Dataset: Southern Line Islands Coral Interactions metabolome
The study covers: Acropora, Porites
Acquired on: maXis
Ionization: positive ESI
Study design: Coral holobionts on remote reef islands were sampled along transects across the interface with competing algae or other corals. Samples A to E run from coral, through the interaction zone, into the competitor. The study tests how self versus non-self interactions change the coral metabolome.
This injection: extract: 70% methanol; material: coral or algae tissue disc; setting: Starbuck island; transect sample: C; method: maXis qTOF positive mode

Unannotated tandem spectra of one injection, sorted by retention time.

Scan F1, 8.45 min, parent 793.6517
#m/z	rel. int. [%]
46.999	6
109.102	7
124.038	7
150.094	6
164.104	5
166.083	6
175.110	6
179.131	7
184.074	15
192.132	15
206.153	11
211.127	6
217.135	5
220.166	7
221.175	100
222.181	24
226.953	8
236.164	16
237.165	10
239.168	5
240.200	5
248.164	11
250.178	75
251.180	23
253.162	6
266.172	43
267.177	16
294.178	6
338.145	6
362.301	29
363.311	9
405.190	5
406.291	26
408.311	28
466.262	6
554.262	6

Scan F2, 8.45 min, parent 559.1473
#m/z	rel. int. [%]
90.980	63
124.120	49
125.129	52
172.115	47
178.107	51
181.084	51
204.070	60
205.120	49
220.953	58
237.174	51
251.181	51
260.103	48
278.253	51
291.243	48
296.100	47
326.189	52
326.222	58
337.186	60
355.077	57
358.072	48
369.227	65
371.173	66
388.244	60
389.256	51
423.220	60
448.302	49
460.794	48
471.378	49
487.343	51
499.378	48
501.359	58
540.407	52
557.336	54
557.376	92
557.414	100
557.511	48

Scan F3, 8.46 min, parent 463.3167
#m/z	rel. int. [%]
125.060	41
134.098	43
139.116	53
145.097	45
157.102	43
160.090	51
171.057	45
175.102	49
179.102	40
207.998	42
209.156	61
239.051	43
262.926	50
265.106	45
297.197	42
304.092	47
317.850	45
319.160	43
320.249	39
323.155	42
332.184	42
333.269	43
338.170	41
352.179	40
373.345	49
401.198	49
401.308	43
403.220	46
407.248	40
417.258	44
443.350	64
450.517	45
460.356	60
461.230	45
461.332	100
461.376	45

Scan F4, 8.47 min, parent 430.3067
#m/z	rel. int. [%]
73.943	20
95.084	17
125.024	14
158.061	21
158.958	18
175.105	14
185.092	14
193.085	20
205.092	21
217.126	23
224.228	13
226.951	16
233.112	15
235.174	19
243.087	16
250.119	20
255.168	14
265.268	15
287.124	14
287.235	25
295.193	13
295.255	13
313.204	23
318.169	100
319.171	25
320.174	14
331.208	15
339.284	17
349.098	16
371.149	14
376.236	15
376.321	15
387.221	14
387.280	18
415.276	16
428.354	21

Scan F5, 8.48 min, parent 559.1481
#m/z	rel. int. [%]
127.003	11
153.054	10
178.123	9
223.067	10
231.094	10
247.119	11
248.105	12
252.975	11
263.129	10
268.989	10
287.010	10
289.178	9
295.200	9
301.210	100
302.213	32
358.073	12
358.261	10
361.262	10
373.315	11
374.227	10
374.292	11
375.217	10
375.252	12
389.013	10
393.252	10
403.273	10
404.325	11
438.195	11
471.416	10
485.486	10
502.445	10
555.276	11
556.366	11
557.300	10
557.345	14
557.418	37

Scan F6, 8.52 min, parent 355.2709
#m/z	rel. int. [%]
97.113	53
99.048	50
103.057	58
108.088	38
109.101	99
111.044	56
114.977	39
119.081	37
122.104	53
123.117	41
129.066	56
133.102	100
137.130	46
141.035	52
152.012	50
153.022	50
153.108	37
165.089	43
208.072	37
213.106	37
219.104	52
233.139	57
235.815	36
236.066	38
242.104	47
243.161	47
249.090	42
255.180	36
261.138	49
287.107	46
292.137	43
303.225	46
306.213	50
321.161	36
322.172	39
335.934	36

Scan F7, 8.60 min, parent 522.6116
#m/z	rel. int. [%]
109.102	63
117.087	81
121.065	63
123.077	68
124.046	66
126.032	62
132.902	60
135.116	60
153.128	68
165.163	71
167.071	62
168.067	60
190.128	71
200.114	81
211.095	71
220.101	66
225.075	63
254.281	59
264.128	94
280.268	65
289.107	87
289.845	66
305.155	72
339.074	82
363.246	63
365.203	60
386.273	60
390.238	62
432.286	65
433.255	65
463.275	60
464.797	66
482.289	59
505.308	63
519.344	100
520.421	63

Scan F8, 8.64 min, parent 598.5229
#m/z	rel. int. [%]
98.104	26
109.098	24
131.064	26
135.123	27
158.108	24
161.106	30
163.145	26
169.099	31
171.103	26
181.126	24
181.158	27
187.105	24
187.994	34
196.125	26
198.765	26
221.168	26
226.954	26
232.186	33
239.240	38
248.098	31
249.156	33
259.111	34
283.190	100
284.198	42
294.069	26
300.203	27
312.171	33
319.231	30
335.177	26
342.263	38
361.156	33
405.197	24
415.186	27
509.437	28
521.366	24
539.356	28

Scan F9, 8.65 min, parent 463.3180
#m/z	rel. int. [%]
113.094	25
121.063	26
159.114	30
163.110	26
165.089	28
175.160	31
177.157	28
191.107	25
192.109	28
197.012	30
205.011	26
205.194	26
209.113	27
227.068	25
229.075	28
232.130	45
235.134	27
250.141	100
251.104	30
257.155	30
281.185	26
283.118	28
292.181	26
294.309	25
312.299	27
320.234	29
352.224	37
375.086	40
389.240	28
399.365	54
403.212	28
403.348	52
427.746	31
429.208	27
461.180	33
461.361	37

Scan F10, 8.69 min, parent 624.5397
#m/z	rel. int. [%]
117.089	51
123.082	54
137.102	45
139.146	53
151.149	60
153.091	45
177.091	50
200.153	45
209.064	50
210.116	53
223.138	72
237.186	52
246.146	51
274.194	54
284.191	45
288.916	52
289.144	46
299.263	51
307.187	50
315.151	48
322.154	50
323.108	56
335.146	54
342.285	46
375.352	62
376.174	47
414.327	52
423.217	68
443.242	53
455.201	51
502.454	100
530.339	46
563.358	51
621.425	56
622.349	79
622.413	70

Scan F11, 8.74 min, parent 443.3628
#m/z	rel. int. [%]
121.100	46
123.084	43
123.116	44
137.097	54
139.050	40
142.975	36
151.037	42
158.998	33
162.130	46
175.033	37
193.140	43
217.167	49
228.197	35
235.210	49
237.152	48
239.093	37
249.034	40
256.259	44
261.179	40
277.145	57
292.164	41
301.899	45
305.033	43
305.214	35
323.720	40
333.174	37
343.284	41
345.296	39
360.256	45
365.222	39
377.251	35
389.294	41
403.232	34
416.834	39
423.201	49
441.352	100

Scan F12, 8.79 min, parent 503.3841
#m/z	rel. int. [%]
97.061	30
158.963	30
160.977	32
173.132	30
181.054	30
191.070	30
191.101	31
191.172	28
193.079	35
217.199	33
228.735	32
270.289	51
273.119	37
274.032	39
287.171	28
291.232	32
303.207	28
305.203	39
321.232	32
370.350	33
371.186	32
387.161	29
407.279	32
415.356	44
416.354	30
429.328	29
437.782	34
443.340	43
445.249	33
445.347	33
446.371	30
500.345	38
500.456	29
501.329	67
501.338	57
501.388	100

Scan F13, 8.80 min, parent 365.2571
#m/z	rel. int. [%]
109.069	31
109.106	28
115.069	25
121.065	34
124.119	25
125.059	29
125.998	28
148.091	35
149.021	28
165.101	27
165.160	27
172.123	32
179.973	25
182.183	25
193.098	29
195.061	27
197.129	33
207.128	34
209.078	33
219.133	24
226.073	33
226.950	35
237.121	28
238.260	25
249.153	38
251.088	28
256.263	100
283.868	34
284.291	26
306.153	28
317.171	29
317.902	25
321.221	34
348.187	30
363.166	25
363.227	32

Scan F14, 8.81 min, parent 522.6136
#m/z	rel. int. [%]
99.078	42
109.098	50
137.136	44
151.071	52
152.076	54
155.104	44
163.145	42
181.086	45
183.116	63
195.069	50
203.140	60
218.165	47
225.119	54
227.067	47
242.918	50
249.105	54
253.241	52
256.265	45
273.114	47
293.134	47
298.302	50
299.145	52
309.134	48
336.247	53
401.292	46
418.302	44
420.797	46
426.729	45
457.271	48
459.367	49
481.244	100
485.358	45
492.779	48
519.283	44
519.401	62
520.310	46

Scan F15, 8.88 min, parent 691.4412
#m/z	rel. int. [%]
97.067	28
109.067	26
165.165	28
175.094	28
181.078	26
181.118	25
218.924	25
226.951	31
249.150	26
261.118	34
277.157	29
279.117	28
291.114	29
292.181	32
303.238	31
334.170	26
358.307	100
358.999	28
359.311	47
364.286	26
380.024	26
393.824	29
405.313	32
418.363	26
427.260	25
433.371	26
473.357	25
479.308	26
556.453	25
569.277	27
590.398	26
624.825	27
629.515	25
689.391	68
689.488	50
689.524	26

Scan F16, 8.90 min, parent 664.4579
#m/z	rel. int. [%]
101.059	46
137.108	62
139.075	48
168.104	52
186.124	55
214.139	66
215.779	59
223.810	65
231.180	53
238.146	47
249.103	46
264.762	49
282.161	48
287.191	48
307.230	45
319.188	57
333.283	51
358.125	48
363.281	56
389.208	59
394.848	56
419.235	49
433.275	56
445.373	55
463.930	47
467.285	59
470.862	48
476.259	54
476.489	45
517.347	49
521.393	45
586.988	47
620.336	49
661.427	53
662.382	66
662.415	100

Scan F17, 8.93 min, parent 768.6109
#m/z	rel. int. [%]
98.983	8
184.073	100
185.080	9
198.179	8
199.130	11
209.127	11
219.134	10
227.071	8
254.132	9
263.200	12
284.976	8
289.144	11
296.261	10
299.280	8
305.182	11
310.206	8
318.900	8
321.322	9
345.126	10
362.924	14
362.951	8
371.237	9
379.229	10
388.243	10
392.277	10
406.288	8
421.357	9
445.369	10
461.259	10
481.197	9
503.462	9
531.440	17
607.244	10
694.496	8
724.404	9
767.000	9

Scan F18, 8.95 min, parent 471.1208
#m/z	rel. int. [%]
95.083	14
116.052	84
117.059	9
127.080	9
128.141	19
133.976	12
137.034	11
137.097	12
138.098	10
149.018	9
159.114	11
172.114	100
173.118	13
173.145	10
178.170	9
189.164	10
191.068	10
201.072	13
203.058	11
207.114	11
208.075	15
209.087	9
209.130	10
227.149	13
261.141	13
288.038	17
317.172	9
317.207	11
334.283	10
360.226	12
387.220	9
449.322	10
461.888	10
469.305	13
469.358	12
469.387	19

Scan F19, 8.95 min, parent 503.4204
#m/z	rel. int. [%]
98.068	40
108.001	37
123.042	65
135.038	33
155.072	36
176.226	35
197.038	35
205.200	38
235.134	36
246.193	41
251.122	33
252.890	38
254.151	38
275.200	37
289.232	35
301.207	39
318.151	37
321.172	37
345.189	38
377.309	34
389.181	38
402.190	38
415.388	34
435.212	34
441.400	36
442.262	37
445.309	45
445.347	45
453.241	40
457.276	45
465.329	59
485.398	77
486.433	35
500.368	55
500.403	34
501.383	100

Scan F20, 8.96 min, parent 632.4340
#m/z	rel. int. [%]
137.092	49
140.098	68
153.094	44
157.102	45
182.078	48
187.151	54
197.149	45
217.123	53
226.951	100
248.174	54
266.140	46
287.238	49
293.168	97
299.107	44
315.155	52
347.222	47
348.139	45
357.251	52
381.236	55
386.242	46
429.278	45
505.241	46
514.310	47
519.323	44
521.287	80
541.461	46
542.295	45
553.434	44
572.401	69
603.909	48
629.390	48
629.465	68
629.478	68
629.524	47
629.542	97
630.320	46

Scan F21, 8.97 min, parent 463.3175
#m/z	rel. int. [%]
111.079	14
123.115	13
123.940	13
139.106	18
161.093	12
182.054	16
237.113	13
247.128	12
249.179	12
250.197	12
270.237	12
275.204	12
291.155	14
293.199	12
303.242	15
308.229	12
313.190	12
314.307	13
317.172	13
333.160	12
333.966	20
351.176	100
352.175	12
353.187	13
365.153	14
375.248	12
417.371	14
423.304	13
424.328	12
443.346	12
447.249	12
447.341	16
450.305	14
461.249	15
461.287	17
461.352	23

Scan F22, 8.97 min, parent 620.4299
#m/z	rel. int. [%]
123.082	24
155.043	30
158.971	25
186.129	25
191.137	25
193.109	27
205.114	23
206.845	25
216.139	29
231.201	29
236.157	27
253.114	24
267.170	30
273.819	25
283.262	33
293.141	26
293.172	39
303.190	25
307.220	24
389.244	27
414.789	24
419.300	27
427.306	30
428.763	29
463.331	26
514.242	26
564.298	26
567.536	26
601.320	27
617.362	39
617.475	100
617.506	27
618.381	46
618.412	24
618.460	34
618.518	24

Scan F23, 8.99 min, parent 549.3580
#m/z	rel. int. [%]
123.046	24
127.117	29
151.110	25
151.152	24
165.051	26
179.069	24
201.078	31
207.102	26
215.124	25
243.095	27
313.013	33
349.117	29
363.280	27
373.318	26
375.326	31
377.190	36
409.052	26
417.329	26
433.407	24
434.250	31
435.262	28
437.206	69
439.230	23
439.399	25
440.256	34
465.307	23
479.343	27
489.318	44
503.372	24
505.433	23
529.467	31
546.373	100
547.309	59
547.371	39
547.467	40
547.852	28

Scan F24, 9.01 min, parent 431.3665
#m/z	rel. int. [%]
111.077	40
138.138	38
149.089	39
156.078	50
158.961	100
159.966	40
164.920	31
167.014	39
192.073	49
203.101	37
209.052	32
219.133	33
225.041	37
226.960	50
235.127	31
245.940	41
256.157	39
276.168	31
299.159	36
312.291	41
317.157	34
319.184	32
343.253	40
366.135	33
371.175	31
371.236	45
373.152	31
373.318	34
374.172	31
374.234	37
375.325	39
377.223	34
380.291	31
403.288	35
429.239	37
429.326	32

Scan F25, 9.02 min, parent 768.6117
#m/z	rel. int. [%]
112.053	11
158.815	14
173.054	10
181.080	13
184.073	100
185.091	10
196.074	11
206.127	10
215.153	11
217.123	12
225.251	11
226.949	13
237.167	11
253.105	10
288.926	14
298.075	10
319.850	13
323.283	10
338.206	10
338.264	10
347.296	9
361.080	9
387.204	19
393.373	10
403.244	10
408.316	10
417.317	11
447.349	9
473.413	10
483.111	9
504.346	10
545.455	11
652.360	9
670.923	10
699.415	10
704.507	11

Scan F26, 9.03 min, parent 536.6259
#m/z	rel. int. [%]
109.102	53
123.043	70
128.960	50
136.006	51
150.944	53
156.110	48
157.089	62
157.121	67
181.087	86
195.136	45
200.953	100
202.095	49
207.180	52
208.167	47
228.181	55
238.162	48
266.120	76
270.109	74
270.306	47
275.187	45
289.137	50
295.152	51
313.179	55
349.227	48
393.152	51
413.371	47
425.296	51
430.310	53
455.324	48
462.251	49
467.344	49
473.357	48
493.543	55
504.320	50
533.413	56
534.430	57

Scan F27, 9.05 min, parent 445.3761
#m/z	rel. int. [%]
107.962	39
145.104	49
149.048	41
154.056	57
175.954	46
177.088	48
178.109	46
189.166	50
191.104	38
193.082	42
200.114	49
207.034	54
223.091	40
230.044	39
233.121	40
249.181	43
253.001	51
259.019	46
287.134	40
291.161	42
292.202	42
303.163	42
309.254	48
324.993	36
345.178	53
355.223	37
359.257	42
373.303	46
375.186	40
386.183	37
387.268	40
391.301	48
427.290	54
431.273	37
443.309	36
443.345	100

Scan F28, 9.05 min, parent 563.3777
#m/z	rel. int. [%]
124.122	23
133.104	38
158.964	34
163.151	21
167.069	24
179.068	28
195.145	23
197.076	23
198.081	22
199.102	29
201.067	24
226.952	56
237.119	28
245.142	22
247.159	24
284.298	30
288.921	23
337.199	22
337.226	21
383.076	22
406.328	22
425.217	24
434.233	21
451.227	24
482.395	21
505.358	23
521.585	22
527.844	24
537.417	23
560.268	21
560.458	22
561.292	47
561.368	32
561.416	59
561.449	46
563.370	100

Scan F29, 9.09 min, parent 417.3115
#m/z	rel. int. [%]
109.099	84
123.082	75
139.103	64
142.064	100
149.028	86
150.135	64
152.071	82
172.120	71
173.064	84
219.130	79
234.088	87
235.100	79
241.190	75
275.150	62
277.135	62
287.194	64
289.184	79
291.237	71
295.121	91
307.188	68
313.231	71
315.188	70
319.149	79
331.153	82
331.291	68
344.095	64
345.292	96
359.225	71
361.265	66
385.272	70
386.275	75
386.297	68
390.249	79
415.205	64
415.244	93
415.360	80

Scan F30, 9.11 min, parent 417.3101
#m/z	rel. int. [%]
109.102	28
123.077	26
145.120	34
146.100	31
151.152	30
155.105	34
161.101	34
175.073	36
177.096	35
179.103	26
188.149	32
195.095	34
196.147	32
207.066	27
217.155	32
249.150	29
250.153	24
277.171	23
289.154	35
290.069	31
293.134	24
309.243	30
315.260	23
333.232	24
343.213	31
349.250	26
357.238	27
359.256	47
361.133	37
366.306	35
371.237	33
385.270	100
399.230	29
401.298	52
409.830	33
415.349	44

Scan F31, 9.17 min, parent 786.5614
#m/z	rel. int. [%]
97.069	20
166.090	26
175.133	27
206.133	19
215.140	21
226.948	25
244.174	22
273.187	31
278.173	19
278.695	19
302.210	22
329.150	20
335.153	22
339.694	29
343.000	20
351.117	19
360.252	25
361.247	27
367.218	24
375.282	18
385.218	18
389.293	19
477.320	19
559.406	24
565.353	25
569.701	28
649.456	21
655.914	19
697.080	21
771.803	21
782.178	18
783.484	27
783.532	21
783.580	24
784.555	32
786.550	100

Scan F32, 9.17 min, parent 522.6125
#m/z	rel. int. [%]
111.082	69
125.097	53
135.123	69
150.099	48
153.123	65
157.082	78
175.115	57
191.104	48
204.149	60
207.215	49
221.110	56
266.137	53
291.155	64
293.131	61
307.136	52
311.213	61
319.203	55
319.263	66
335.197	86
347.271	53
353.223	48
361.364	70
365.085	53
407.263	77
431.294	56
432.352	60
445.331	66
446.416	51
455.259	60
489.322	73
503.456	53
519.296	64
519.343	61
519.400	53
519.836	56
520.452	100

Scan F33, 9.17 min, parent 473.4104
#m/z	rel. int. [%]
61.023	14
107.051	16
107.964	14
109.063	14
125.058	36
135.045	27
142.823	16
153.055	100
154.052	16
155.062	17
160.914	16
171.065	64
172.113	16
193.049	16
200.058	13
222.117	16
261.183	16
271.049	13
275.118	15
281.172	13
307.108	14
333.287	13
337.054	14
361.133	16
363.186	13
365.194	30
375.209	14
403.321	14
417.294	32
417.331	16
417.363	26
418.270	15
419.284	15
447.830	14
470.384	13
471.382	29

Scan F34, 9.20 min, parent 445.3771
#m/z	rel. int. [%]
123.075	33
123.122	33
128.953	32
137.055	35
137.127	28
149.099	29
163.031	34
175.110	29
177.070	43
177.088	36
180.982	34
199.054	33
243.210	32
250.103	29
261.080	37
263.123	33
263.158	29
277.182	30
293.206	28
302.224	35
310.168	30
320.302	33
323.237	29
330.896	29
334.156	36
339.173	32
347.118	33
359.301	43
373.272	28
385.198	29
387.201	37
389.161	42
389.229	30
391.186	29
443.204	30
443.353	100

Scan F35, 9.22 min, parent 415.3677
#m/z	rel. int. [%]
112.049	53
113.113	76
123.077	78
123.117	56
133.106	83
139.073	68
147.115	54
148.092	53
149.094	71
159.111	64
163.097	71
167.143	73
177.083	83
189.133	53
203.146	85
223.135	53
227.182	80
231.135	75
235.128	73
239.177	58
251.180	100
260.138	63
263.135	68
265.170	53
274.132	75
275.124	76
287.070	53
291.195	73
321.275	54
329.251	81
342.197	54
348.057	58
349.142	56
357.218	78
380.342	100
413.260	69

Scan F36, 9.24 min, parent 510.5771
#m/z	rel. int. [%]
109.104	54
111.113	54
123.042	100
123.075	61
123.115	53
125.137	62
151.142	58
167.141	62
221.156	59
226.954	54
239.170	54
240.272	58
251.196	62
255.281	55
258.270	66
282.312	99
283.323	78
293.192	69
295.186	53
317.164	68
340.182	59
381.185	55
383.828	53
393.188	54
427.277	55
469.296	57
476.302	55
477.289	55
479.274	58
492.558	92
493.560	57
507.431	58
508.286	63
508.322	84
508.543	61
508.606	88

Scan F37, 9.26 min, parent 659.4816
#m/z	rel. int. [%]
97.110	29
165.099	22
175.139	24
185.115	58
217.199	23
226.955	34
229.148	22
237.072	26
237.116	27
268.118	24
274.260	23
288.917	23
290.119	26
294.953	24
295.162	24
318.101	23
322.182	23
342.723	24
353.204	93
376.327	23
381.270	39
457.245	36
465.329	35
488.318	25
516.475	71
517.478	50
534.486	100
535.499	43
544.215	22
577.458	43
578.467	34
599.442	38
600.434	39
657.355	39
657.490	74
657.591	23

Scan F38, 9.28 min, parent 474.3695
#m/z	rel. int. [%]
98.066	6
111.044	5
116.050	6
121.067	7
133.067	6
147.124	6
172.116	12
173.122	7
175.133	6
201.013	7
220.934	5
249.064	27
250.108	12
269.223	6
305.129	46
305.165	6
306.127	10
307.223	6
360.212	19
360.252	6
361.192	100
362.195	53
362.229	32
363.231	8
364.228	12
365.191	12
379.209	6
387.083	7
387.239	7
388.322	6
416.289	6
417.262	6
419.305	6
431.342	6
472.335	8
472.392	11

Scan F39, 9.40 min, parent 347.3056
#m/z	rel. int. [%]
91.055	20
93.068	30
95.093	35
105.070	25
107.083	45
109.096	27
115.054	22
119.087	26
121.102	100
122.101	35
123.119	25
131.088	27
132.091	25
135.116	51
136.141	35
149.091	22
149.132	29
151.115	22
169.102	25
171.116	22
173.132	27
185.128	23
189.120	25
189.145	30
199.149	25
203.149	20
205.117	21
205.197	48
211.135	23
221.068	24
235.131	31
251.133	28
262.864	27
273.167	27
299.851	22
345.162	23

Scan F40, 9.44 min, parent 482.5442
#m/z	rel. int. [%]
109.103	21
117.085	19
121.103	24
137.099	20
184.074	25
185.080	24
195.071	19
197.135	21
202.257	20
209.047	23
220.113	19
220.219	21
221.118	21
222.114	20
226.250	33
227.245	20
230.255	21
239.091	23
242.293	21
247.228	19
254.283	64
258.280	36
280.962	20
282.315	30
283.316	23
287.299	20
313.225	20
330.184	21
333.167	21
349.120	20
353.103	19
464.521	65
464.558	20
465.524	30
475.370	19
480.509	100
